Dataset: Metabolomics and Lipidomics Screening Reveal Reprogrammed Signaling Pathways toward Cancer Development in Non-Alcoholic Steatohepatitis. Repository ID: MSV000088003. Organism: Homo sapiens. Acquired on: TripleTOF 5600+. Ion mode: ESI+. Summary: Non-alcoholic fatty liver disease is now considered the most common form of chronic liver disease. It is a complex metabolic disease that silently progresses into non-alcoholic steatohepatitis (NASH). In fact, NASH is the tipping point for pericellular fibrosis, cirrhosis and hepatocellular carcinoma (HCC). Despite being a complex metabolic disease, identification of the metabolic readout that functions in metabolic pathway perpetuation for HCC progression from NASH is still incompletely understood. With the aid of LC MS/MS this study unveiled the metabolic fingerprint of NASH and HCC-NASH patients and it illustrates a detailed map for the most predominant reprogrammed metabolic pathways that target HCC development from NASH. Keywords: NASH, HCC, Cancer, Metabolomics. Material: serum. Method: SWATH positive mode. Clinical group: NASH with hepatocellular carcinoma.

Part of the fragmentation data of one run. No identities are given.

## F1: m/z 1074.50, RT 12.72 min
# >15%
1051.4409,1051.6660,1053.8667,1052.9259,1051.2849,1054.6141,1052.5764,1054.4398,1054.2128,1053.7018

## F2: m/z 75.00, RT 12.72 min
# <15%
52.9996,60.0799,56.0491,72.0417,65.0372,55.0548,53.0406,72.0795,70.0656,51.0107,50.0144,73.0629,68.0460
# >15%
59.0483,69.0427,61.0334,60.0498

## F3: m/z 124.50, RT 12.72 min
# <15%
119.0860,51.0209,92.0576,77.0403,95.0469,88.0740,61.0250,70.0617,69.0671,84.0833,100.0773,120.0447,84.9594,114.0908
# >15%
118.0853,59.0481,58.0641,73.0640,65.0385,121.0289,59.0711,122.0953,72.0779,55.0550,93.0718,81.0680,83.0583,109.0080

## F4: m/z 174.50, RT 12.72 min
# >15%
149.0227,170.0950,153.0815,163.0757,163.0359,73.0663,158.0949,167.0835,81.0709,105.0319,162.1133,156.0746,130.0661,141.9579,107.0815,152.1414,84.9597,135.0415,89.0591,159.0708,151.1149,169.1408,158.1530,123.0858,107.0487,171.1501,59.0491,135.1004

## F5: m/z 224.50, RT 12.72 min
# <15%
93.0705,165.0522,208.1702,150.0274,143.0877,117.0722,147.1163
# >15%
205.1594,181.0847,149.0234,163.0753,105.0342,129.0715,220.1785,95.0855,91.0556,219.1753,177.0570,77.0387,173.0845,139.0331,178.1234,159.0661,55.0548,212.1020,123.0771,69.0702,79.0557

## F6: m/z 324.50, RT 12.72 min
# >15%
320.2888,299.1362,283.1821,112.8937,219.0578,316.2530,301.1390,315.1375,321.3040,199.1659,209.1428,293.1729,205.1608,303.1946,304.2490,111.1124,317.1165,251.1387,213.1221,280.2518,177.1107,174.9981,171.1043,319.1509,149.1268,207.1351,297.1280,226.0980

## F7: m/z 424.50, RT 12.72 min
# <15%
321.2563,412.2869,413.2750,201.1667,175.1495,416.3091,215.1819,415.1896,340.2707,158.0806,207.0335,407.1867,327.2351,257.1951,341.0176,189.1620,418.3114,212.1401,177.1269,319.2390,185.1262,161.1344,405.2568,295.2462,211.1492
# >15%
414.3021,415.3018,339.2682

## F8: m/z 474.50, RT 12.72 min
# <15%
430.0899,147.0643,337.2582,447.1212,321.2579,446.1256,207.0349,201.1655,450.3269,413.2964,433.3209,175.1471,431.0952,467.3111
# >15%
464.2847,414.3025,472.3058,341.0178,412.2843,445.1279,465.2928,466.3060,429.0947,415.3031,430.3005,339.2752,432.3126,457.2602

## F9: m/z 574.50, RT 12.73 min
# <15%
165.0912,552.2960,567.2709,559.2440,526.2316,556.3167,570.2579,555.2853,557.3618,357.2770,517.2479
# >15%
347.2182,560.2419,403.1867,329.2116,348.2235,561.2529,569.2551,553.2224,571.2756,311.1951,551.2873,563.2519,561.4871,387.2110,559.2947,558.3049,571.2071

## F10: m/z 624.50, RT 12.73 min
# <15%
450.3213,432.3084,617.1774,281.0474,603.2934,613.2995,399.3257,221.0822,607.3163,606.2750,605.2665,560.2361,357.0667,618.3879,611.3359,451.3194,315.1324,604.2822,381.3105,610.3710
# >15%
610.1802,611.1747,355.0673,612.1869,299.1389,356.0710,613.1743,414.3005

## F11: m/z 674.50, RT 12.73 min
# >15%
667.3464,665.2472,529.2057,664.3079,647.2283,429.1631,629.2165,657.3292,299.1395,669.3533,429.0806,333.1142,665.3176,511.1969,668.3469,655.2611,671.3751,666.3983,315.1001,658.3447,666.3039,651.3406,652.3909,660.1895,443.1439,654.2739,657.2624,659.3149

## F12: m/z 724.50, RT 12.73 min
# >15%
703.1951,721.2111,719.2407,120.0787,499.1088,159.0914,704.2106,86.0955,515.1105,129.1003,70.0630,720.2363,707.4004,240.1355,712.0413,526.2148,679.3779,705.4301,84.0785,648.8633,689.3638,717.3638,705.2090,705.2961,706.2240,651.3519,719.8927,709.2811

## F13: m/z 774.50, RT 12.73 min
# >15%
159.0924,120.0808,86.0969,129.1024,762.9147,763.4037,70.0657,130.0625,764.2655,763.9047,768.4399,719.3828,230.1142,136.0763,771.4034,217.0852,764.4071,701.3664,761.0551,84.0814,647.8268,684.3547,769.9193,720.4061,84.0453

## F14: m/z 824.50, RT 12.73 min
# >15%
120.0797,159.0908,129.1008,86.0952,807.4017,763.3977,806.4448,809.1301,806.7142,762.9048,70.0639,130.0601,819.4196,805.3792,783.9281,810.1990,809.8029,217.0821,807.9872,807.8777,808.9028,817.3469,810.0739,802.4061,719.3713,245.0787

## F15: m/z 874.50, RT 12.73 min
# >15%
857.9539,856.7255,856.9272,855.6344,120.0798,159.0912,129.1011,859.4114,854.4133,852.9891,857.5210,858.1762,858.0798,858.6236,855.4500,861.5511,853.9742,853.1841,854.3182,854.5618,864.2669,86.0960,863.9856,856.4448,860.5659,854.2388,855.5293,862.4729

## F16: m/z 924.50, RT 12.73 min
# >15%
910.7486,909.4693,910.1493,914.5605,912.1152,911.9677,913.2834,913.4547,909.2820,910.6312,910.9517,908.0909,914.6852,911.5207,912.2545,908.8052,912.8997,913.1834,916.1376,911.1940,914.2134,917.5130,913.5921,907.8899,120.0797,912.5132,129.1011,159.0905

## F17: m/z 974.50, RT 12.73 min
# >15%
972.0568,972.1784,971.9305,972.8361,970.7507,970.5852,971.5314,970.9008,969.0866,969.2513,970.6500,971.8043,972.4277,972.6136,970.4371

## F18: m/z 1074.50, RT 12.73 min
# >15%
1051.5632,1051.3695,1052.9568,1050.8143,1051.7673,1054.5745,1052.0167,1055.4391,1062.8922

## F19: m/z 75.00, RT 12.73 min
# <15%
69.0414,60.0540,60.0810,70.0658,53.0015,61.0290,50.0144,72.0805,51.0268,72.0453,65.0377,61.0404,56.0473,55.0579,54.0420,53.0376,58.0274,71.9494,69.0680
# >15%
59.0497

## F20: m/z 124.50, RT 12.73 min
# <15%
79.0538,108.0819,77.0383,93.0299,69.0687,84.9581,115.0522,61.0297,78.0328,109.0078,120.0820,93.0514,67.0531,85.0300,116.0572,80.0240,81.0687,55.0537
# >15%
118.0839,59.0478,58.0638,73.0638,122.0963,59.0705,65.0379,91.0526,121.0282,72.0799

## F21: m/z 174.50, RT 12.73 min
# >15%
149.0219,130.0649,163.0395,159.0867,135.0435,156.0839,133.0639,149.1184,105.0329,107.0819,117.0566,152.0647,77.0376,163.0758,142.9861,91.0530,161.1118,105.0710,162.1256,73.0635,93.0653,141.9544,157.0847,69.0699,121.0838,153.0638,114.8922,158.1544

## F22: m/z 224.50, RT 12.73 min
# <15%
203.1369,177.1311,185.1240,81.0701,190.0810,141.0023,150.0260
# >15%
181.0847,205.1581,149.0247,163.0772,105.0332,159.0677,217.1109,220.1811,129.0698,219.1749,73.0652,69.0715,77.0401,165.0581,208.1695,174.0815,189.1182,158.0274,195.1292,208.1254,131.0910

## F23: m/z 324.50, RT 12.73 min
# >15%
320.2974,315.1360,321.1465,293.1781,316.2493,219.0577,112.8965,299.1437,171.1200,283.1760,300.1584,114.8945,321.2973,197.9274,273.1155,317.1125,209.1316,307.2864,279.1559,147.0831,320.1653,313.2890,311.1330,255.1646,319.1154,301.1369,255.1110,133.1020

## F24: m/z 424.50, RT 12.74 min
# <15%
185.1189,416.3043,412.2836,295.1031,133.0962,175.1442,417.1733,411.1842,215.1807,145.1030,340.2722,227.1765,416.2304,158.0800,402.3099,225.1693,221.0827,355.2707,407.1982,135.1143,297.2444,207.0322,341.0195,201.1627
# >15%
414.3002,415.2991,339.2683,321.2573

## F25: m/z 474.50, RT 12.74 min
# <15%
430.2997,147.0643,413.2862,369.1218,453.2171,471.2022,448.1285,467.3135,463.2552,340.2701,221.0866
# >15%
464.2858,414.3011,472.3089,445.1192,341.0200,415.3022,412.2876,465.2838,432.3128,466.3060,429.0870,446.1309,339.2663,430.0894,447.1206,450.3291,342.0194

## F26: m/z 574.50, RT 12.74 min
# <15%
571.3831,561.2908,554.2535,559.2646,177.1122,557.3165,237.1652,392.2962
# >15%
347.2254,560.2482,348.2285,403.1975,563.2411,561.2407,555.2742,562.2352,387.2162,553.2681,564.2557,558.2786,572.2959,552.3215,329.2068,561.4568,551.3060,571.2674,566.3114,555.4444

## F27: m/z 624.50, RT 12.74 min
# <15%
605.2834,613.2032,601.2011,221.0827,281.0493,381.3221,526.2438,450.3250,618.3771,621.3524,432.3057
# >15%
355.0656,610.1778,611.1854,299.1352,619.3638,612.1721,617.1833,606.2904,414.2955,621.2463,613.3115,609.3191,607.2744,356.0724,601.2626,399.3303,357.0697

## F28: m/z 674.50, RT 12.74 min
# >15%
665.2450,529.2118,667.3472,664.3170,587.2277,629.2299,511.1906,333.1242,299.1361,430.0840,429.0899,668.3445,659.3207,315.1359,647.2319,671.2112,657.3277,630.2291,315.1008,666.4108,669.2400,547.2172,429.1570,651.3159,512.1959,300.1423,658.3351,655.2994

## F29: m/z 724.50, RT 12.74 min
# <15%
712.2993
# >15%
703.1996,721.2189,499.1107,705.2283,704.2026,120.0810,159.0936,129.1020,717.3489,86.0966,706.3826,70.0661,719.2471,722.2143,700.3489,655.3455,648.3392,627.3204,714.2643,708.4443,130.0651,639.3539,217.0796,718.3792,720.2243,704.3976,683.8801

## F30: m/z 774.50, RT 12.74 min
# >15%
120.0798,159.0893,762.8966,129.1000,86.0948,130.0620,763.3965,763.9048,683.8593,766.4022,70.0646,764.4194,762.2707,719.3635,231.1102,765.3980,762.4012,758.2411,759.2194,217.0829,704.3746,754.3882,768.1750,769.4092

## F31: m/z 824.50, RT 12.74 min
# >15%
120.0794,159.0900,129.1010,86.0952,807.9206,809.0786,813.4331,70.0650,763.4008,807.8134,762.8919,806.4564,815.4683,806.7078,783.4323,130.0596,811.4514,806.7772,778.7296,814.4241,822.7346,807.4131

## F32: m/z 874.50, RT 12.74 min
# >15%
859.1935,856.7486,855.6924,855.4826,854.2088,854.3531,858.0042,159.0896,120.0797,129.1010,856.3807,854.8842,859.4558,863.9769,858.2056,855.8481,86.0953,862.4394,860.4813,857.4807,856.9559,832.4582,858.9550,860.5681

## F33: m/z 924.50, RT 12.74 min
# >15%
910.6905,913.5056,909.4408,913.3524,910.8802,909.2476,911.9650,912.7613,912.0600,914.7006,917.3102,914.5424,914.7952,911.5407,911.3144,920.1696,159.0931,916.1471,915.7305,915.1852,916.7110,911.8331,912.5372,909.3475,913.2068,915.3495,913.9845,129.1020

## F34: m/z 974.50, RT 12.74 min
# >15%
972.1180,971.9188,970.6553,972.6981,972.8999,970.5054,969.0364,972.0120,972.5085,971.3093,971.6798,970.0388,971.4147,969.2692,971.0575,972.3762,968.7700,972.2414

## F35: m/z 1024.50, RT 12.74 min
# >15%
1008.1140,1012.5588,1011.1340,1008.3416,1009.6362,1006.7645,1010.5885,1009.7543,1005.3292,1005.1341,1013.3616,1010.9675,1009.5134,1006.6483,1012.1133,1009.9182,1011.9141,1007.0178,1013.9636,1013.0795,1007.5757,1010.4179,1008.9368,1011.3110,1012.7632,1006.2471,1007.9345,1015.5980

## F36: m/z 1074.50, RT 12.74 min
# >15%
1051.5325,1053.0845,1052.6584,1052.8232,1053.6990,1051.7308,1050.9170,1061.9487,1052.0187,1054.5914,1047.6687,1052.2697,1051.4060,1067.2794,1051.2988,1053.3226

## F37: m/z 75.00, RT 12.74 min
# <15%
61.0315,65.0396,52.9999,60.0794,70.0635,69.0437,72.0785,55.0540,60.0519,73.0654,68.0467,53.0385,51.0217,72.0405,63.9982
# >15%
59.0485

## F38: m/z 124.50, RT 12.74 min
# <15%
109.0640,107.0718,84.9586,84.0810,119.0890,69.0677,67.0409,55.0516,79.0535,100.0773,78.0344,96.9243,56.0473,57.0662
# >15%
118.0846,59.0483,58.0650,121.0262,65.0363,73.0618,59.0703,72.0807,121.0854,106.0616,77.0371,122.0970,115.0475,114.0878

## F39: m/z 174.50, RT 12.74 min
# >15%
130.0663,149.0229,162.1144,170.0995,135.1031,135.0461,157.0809,84.9619,111.0806,152.1398,77.0386,158.1562,121.0872,156.0805,133.0685,131.0712,146.0626,163.0407,153.0630,59.0482,143.0829,95.0641,105.0316,115.0546,55.0537,150.0284,152.0622,128.0591

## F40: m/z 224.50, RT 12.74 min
# <15%
221.0893,119.0839,207.0248,143.0849,91.0534
# >15%
149.0234,205.1555,181.0845,163.0745,105.0333,206.1588,158.0242,219.1706,159.0649,81.0702,129.0681,130.0630,149.1383,93.0708,217.1057,203.1479,207.1682,121.0283,171.0851,164.0810,173.0730,155.0748,95.0844

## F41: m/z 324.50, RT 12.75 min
# >15%
315.1408,320.2998,147.0698,219.0548,316.2584,301.1390,201.0485,185.1223,199.1635,112.8961,205.1648,314.2721,265.1093,309.1455,301.0552,317.1075,311.2229,273.1039,307.2206,149.0898,133.0841,309.2849,114.8923,283.1796,255.1626,181.1204,310.2316,196.1157

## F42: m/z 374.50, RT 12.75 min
# <15%
279.1593,356.2964,150.0251
# >15%
355.0713,149.0233,364.0728,371.1018,356.0739,266.9935,371.2377,367.1856,351.2277,370.2326,112.8939,357.0831,353.2112,129.0531,131.0867,365.1596,355.2543,357.2430,255.2013,369.2099,365.3297,361.1417,267.9910,323.9102,341.0985

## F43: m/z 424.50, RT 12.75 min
# <15%
321.2621,414.2468,413.2864,412.2874,337.2481,171.1197,175.1453,405.2697,415.2309,185.1246,215.1788,207.0289,341.0178,161.1314,420.3416,201.1649,177.1245,266.1916,265.1902,297.2394,203.1323,322.2630,112.8944,407.1885,421.2183
# >15%
414.3006,415.3020,339.2677

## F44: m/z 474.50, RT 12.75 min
# <15%
342.0211,463.2614,431.2992,221.0845
# >15%
464.2792,414.3024,341.0157,445.1182,472.3016,429.0877,415.3033,466.3071,412.2837,432.3100,430.0979,447.1258,339.2677,465.2815,448.3090,321.2590,430.2968,446.1173,467.3213,432.0809,450.3221,337.2545,369.1181,207.0308

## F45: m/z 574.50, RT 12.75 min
# <15%
552.4961,570.2359,553.1898,569.2189,566.3308,551.4078,353.2783,299.1381,555.3146,322.7140,543.1913,203.1144,359.1611,447.2514
# >15%
347.2166,564.3574,560.2426,567.2831,348.2202,558.2981,561.2504,555.2374,403.1845,329.2112,559.3730,526.2349,561.3159,510.2579

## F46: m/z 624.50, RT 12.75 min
# >15%
610.1841,355.0658,299.1408,611.1816,414.3052,612.1871,607.2935,613.1821,614.1874,281.0580,427.1513,356.0686,621.2778,221.0833,399.3266,432.3167,381.3212,617.1938,619.3742,267.0022,450.3229,608.3291,605.3365,613.3391,300.1458,608.2191,609.1985,429.1712

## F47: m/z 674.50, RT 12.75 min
# >15%
665.2441,529.2102,667.3521,657.3209,671.2236,629.2322,511.1978,668.3567,530.2163,667.2624,666.2649,664.3126,649.2545,670.3770,315.1291,299.1443,647.2388,430.0862,447.1092,669.3795,658.4353,491.3168,587.2104,443.1499,429.0952,651.3576,669.3089,672.2130

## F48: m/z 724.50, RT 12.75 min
# >15%
703.2044,499.1132,719.2392,120.0815,721.2095,159.0930,704.2045,707.3308,86.0965,719.3889,515.1107,129.1019,722.2299,443.2318,704.3950,720.2372,715.3705,710.3749,721.3889,705.4335,701.3607,500.1073,70.0662,311.0203,708.3379,570.3506,671.6954

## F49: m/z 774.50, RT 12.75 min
# >15%
159.0909,120.0794,129.1004,765.3492,762.8986,86.0951,763.5863,763.3913,70.0639,763.8902,764.3531,760.2211,746.3997,771.4047,231.1103,704.3864,759.4519,744.3656,217.0827,755.3972,770.3697,762.0688,110.0699,772.4315

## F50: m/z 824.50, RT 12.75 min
# >15%
120.0805,159.0914,129.1020,86.0952,810.1683,808.9454,814.4530,763.4066,806.7042,809.3226,783.4163,808.4520,70.0642,704.3826,809.0756,807.9882,762.8936,217.0819,130.0629,784.4174,783.9164,805.4568

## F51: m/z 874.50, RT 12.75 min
# >15%
855.6242,857.9973,856.8293,120.0800,859.4538,159.0908,854.4048,129.0998,860.4909,86.0952,855.4395,854.8320,854.2383,857.6947,864.4698,856.2488,859.9818,857.0938,858.7843,861.7132,853.0667,856.7114,855.0546
